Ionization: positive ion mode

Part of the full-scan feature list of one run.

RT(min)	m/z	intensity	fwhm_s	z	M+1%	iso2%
11.17	184.984	1.9e1	4	-	-	-
11.17	536.312	1.8e1	3	-	-	-
11.18	143.967	2.1e1	4	-	-	-
11.19	130.969	2.3e1	8	-	-	-
11.20	291.205	3.8e1	4	-	-	-
11.21	139.995	3.4e1	7	-	-	-
11.21	182.975	2.1e1	5	-	-	-
11.21	158.000	1.4e1	5	-	-	-
11.22	115.967	2.5e1	13	-	-	-
11.22	113.017	1.5e1	5	-	-	-
11.23	338.288	5.2e1	2	-	-	-
11.23	481.319	3.6e1	4	-	-	-
11.23	534.222	2.7e1	4	-	-	-
11.24	997.633	4.7e1	4	-	-	-
11.24	410.198	3.0e1	4	-	-	-
11.24	115.963	2.2e1	4	-	-	-
11.25	526.286	2.1e1	4	-	-	-
11.26	111.523	2.6e1	8	-	-	-
11.26	184.078	3.0e1	5	-	-	-
11.26	287.138	1.9e1	4	-	-	-
11.27	542.328	6.9e1	6	-	-	-
11.27	240.102	6.7e1	5	-	-	-
11.27	1040.687	5.7e1	3	-	-	-
11.27	335.169	3.8e1	5	-	-	-
11.27	548.802	3.3e1	4	-	-	-
11.27	184.988	2.7e1	18	-	-	-
11.27	574.259	1.9e1	4	-	-	-
11.28	547.304	7.9e1	4	2	49	-
11.28	548.308	7.3e1	4	-	-	-
11.28	288.636	4.9e1	5	-	-	-
11.28	546.805	4.8e1	4	-	-	-
11.28	453.244	3.7e1	5	-	-	-
11.28	620.270	3.4e1	3	-	-	-
11.28	289.633	2.0e1	4	2	45	-
11.29	287.633	6.9e1	4	-	-	-
11.31	603.254	2.8e1	3	-	-	-
11.31	117.963	1.5e1	4	-	-	-
11.32	596.316	6.8e1	6	-	-	-
11.32	601.274	5.3e1	5	-	-	-
11.34	113.965	4.5e1	6	-	-	-
11.34	1149.532	3.0e1	4	-	-	-
11.34	143.963	2.6e1	5	-	-	-
11.34	1147.530	2.4e1	2	-	-	-
11.34	639.210	2.2e1	6	-	-	-
11.34	563.261	1.7e1	4	-	-	-
11.35	440.288	3.4e1	6	-	-	-
11.36	546.376	7.5e1	4	-	-	-
11.36	568.244	5.8e1	5	-	-	-
11.36	543.288	4.1e1	4	-	-	-
11.37	286.123	2.7e1	4	-	-	-
11.37	262.234	2.7e1	5	-	-	-
11.37	542.294	2.1e1	4	-	-	-
11.37	553.278	1.7e1	4	-	-	-
11.37	1100.575	1.5e1	5	-	-	-
11.37	570.255	1.6e1	4	-	-	-
11.38	263.241	2.6e1	5	-	-	-
11.39	275.209	3.2e1	3	-	-	-
11.39	140.997	1.8e1	6	-	-	-
11.40	113.968	5.8e1	13	-	-	-
11.41	130.969	2.1e1	7	-	-	-
11.42	139.993	3.3e1	9	-	-	-
11.44	141.961	4.3e1	5	-	-	-
11.46	158.967	6.1e1	8	-	-	-
11.46	143.966	2.3e1	4	-	-	-
11.46	403.151	2.0e1	3	-	-	-
11.46	112.520	1.9e1	12	-	-	-
11.47	534.214	3.1e1	3	-	-	-
11.48	260.217	2.7e1	5	-	-	-
11.48	302.978	2.2e1	4	-	-	-
11.48	370.169	2.1e1	4	-	-	-
11.48	536.233	1.5e1	4	-	-	-
11.48	561.188	7.1e1	5	-	-	-
11.48	275.209	2.3e1	4	-	-	-
11.48	466.126	1.7e1	3	-	-	-
11.49	991.505	3.0e1	4	1	67	-
11.49	1036.483	2.7e1	3	-	-	-
11.49	410.199	2.6e1	5	-	-	-
11.49	1031.502	1.8e1	4	-	-	-
11.50	997.648	6.6e1	3	-	-	-
11.50	529.260	4.3e1	9	-	-	-
11.50	998.629	3.7e1	4	-	-	-
11.50	467.139	3.7e1	6	-	-	-
11.50	247.060	3.1e1	3	-	-	-
11.50	1039.471	1.7e1	5	-	-	-
11.50	533.730	1.6e1	6	-	-	-
11.50	272.095	1.5e1	4	-	-	-
11.51	559.190	6.3e1	5	-	-	-
11.51	560.197	6.2e1	8	-	-	-
11.51	563.194	5.7e1	3	-	-	-
11.51	490.263	3.9e1	3	-	-	-
11.51	300.979	2.3e1	3	-	-	-
11.52	1065.457	5.5e1	6	-	-	-
11.52	413.217	3.5e1	5	-	-	-
11.52	993.530	3.0e1	3	-	-	-
11.52	1068.445	1.9e1	5	-	-	-
11.52	443.197	1.9e1	5	-	-	-
11.53	1027.622	5.7e1	4	1	37	-
11.53	1013.539	6.0e1	4	-	-	-
11.53	288.637	5.0e1	5	-	-	-
11.53	539.764	2.4e1	3	-	-	-
11.53	547.803	2.2e1	4	-	-	-
11.53	143.961	1.9e1	5	-	-	-
11.53	567.209	1.7e1	6	-	-	-
11.53	542.766	1.6e1	4	-	-	-
11.53	565.204	1.6e1	6	-	-	-
11.54	412.217	7.9e1	4	-	-	-
11.54	287.635	5.9e1	5	-	-	-
11.54	1014.566	3.3e1	6	-	-	-
11.55	619.266	4.6e1	5	-	-	-
11.55	546.800	3.5e1	3	-	-	-
11.55	807.962	1.5e1	5	-	-	-
11.56	574.265	2.0e1	2	-	-	-
11.57	113.970	3.5e1	4	-	-	-
11.57	184.987	2.7e1	3	-	-	-
11.57	182.981	1.4e1	3	-	-	-
11.58	545.798	2.7e1	4	-	-	-
11.59	141.964	4.7e1	7	-	-	-
11.59	186.963	2.8e1	5	-	-	-
11.59	130.970	2.1e1	19	-	-	-
11.59	633.209	6.0e1	6	-	-	-
11.59	534.340	2.8e1	5	-	-	-
11.59	1083.556	2.5e1	3	-	-	-
11.60	515.330	5.9e1	5	1	45	-
11.60	544.779	3.3e1	3	-	-	-
11.60	406.187	3.2e1	4	-	-	-
11.61	580.296	7.0e1	7	1	42	-
11.61	243.220	6.0e1	5	-	-	-
11.61	635.211	5.8e1	6	-	-	-
11.61	571.246	4.9e1	5	-	-	-
11.61	355.289	4.0e1	3	-	-	-
11.61	800.446	3.2e1	3	-	-	-
11.62	569.243	7.5e1	4	-	-	-
11.62	542.292	5.9e1	4	-	-	-
11.62	286.129	3.5e1	5	-	-	-
11.62	801.442	3.1e1	3	-	-	-
11.62	309.029	2.4e1	4	-	-	-
11.62	1147.529	1.8e1	4	-	-	-
11.63	635.218	6.2e1	5	-	-	-
11.63	262.227	4.9e1	5	-	-	-
11.63	601.273	2.0e1	6	-	-	-
11.64	636.213	3.2e1	3	-	-	-
11.67	113.966	4.5e1	5	-	-	-
11.67	115.966	2.9e1	4	-	-	-
11.70	184.987	3.2e1	8	-	-	-
11.71	619.291	4.6e1	4	-	-	-
11.72	338.286	7.1e1	6	-	-	-
11.72	651.232	3.7e1	6	-	-	-
11.73	158.966	6.4e1	64	-	-	-
11.73	111.522	3.6e1	22	-	-	-
11.73	653.247	3.3e1	7	-	-	-
11.74	580.313	4.8e1	3	-	-	-
11.75	115.969	2.7e1	15	-	-	-
11.75	650.223	2.5e1	5	-	-	-
11.75	111.980	1.5e1	3	-	-	-
11.77	112.518	1.8e1	9	-	-	-
11.77	117.961	1.5e1	7	-	-	-
11.79	335.163	3.8e1	4	-	-	-
11.79	333.159	2.4e1	3	-	-	-
11.80	128.956	2.8e1	8	-	-	-
11.80	478.296	2.5e1	8	-	-	-
11.80	353.168	2.5e1	5	1	37	-
11.80	350.164	2.4e1	6	-	-	-
11.81	110.020	3.8e1	31	-	-	-
11.81	113.967	4.8e1	46	1	11	59
11.81	186.967	4.3e1	4	-	-	-
11.81	140.997	2.3e1	15	-	-	-
11.82	494.329	2.8e1	6	-	-	-
11.83	139.991	5.4e1	26	-	-	-
11.83	100.512	3.7e1	4	-	-	-
11.83	182.980	2.7e1	4	-	-	-
11.83	455.301	1.9e1	4	-	-	-
11.84	113.017	1.9e1	21	-	-	-
11.84	130.973	1.6e1	6	-	-	-
11.86	748.548	2.1e1	6	-	-	-
11.87	143.963	3.3e1	19	-	-	-
11.87	137.969	1.6e1	7	-	-	-
11.88	130.970	2.5e1	7	-	-	-
11.88	748.562	2.1e1	6	-	-	-
11.90	704.532	3.0e1	4	-	-	-
11.92	529.261	3.3e1	7	-	-	-
11.92	489.159	2.5e1	3	1	32	-
11.92	165.988	1.5e1	11	-	-	-
11.93	660.492	3.5e1	6	-	-	-
11.93	253.054	3.0e1	4	-	-	-
11.93	865.471	2.6e1	5	-	-	-
11.94	415.242	5.4e1	6	-	-	-
11.94	455.216	2.9e1	5	-	-	-
11.94	939.512	2.3e1	3	-	-	-
11.95	616.472	7.0e1	4	-	-	-
11.95	261.226	6.1e1	8	-	-	-
11.95	621.433	2.3e1	4	-	-	-
11.96	455.230	2.2e1	3	-	-	-
11.97	459.341	2.3e1	3	-	-	-
11.97	586.468	2.6e1	4	-	-	-
11.98	555.420	3.2e1	5	-	-	-
11.98	243.221	1.5e1	4	-	-	-
11.99	139.989	4.3e1	5	-	-	-
11.99	547.383	1.6e1	5	-	-	-
12.00	577.407	3.0e1	6	1	37	-
12.00	522.303	1.9e1	4	-	-	-
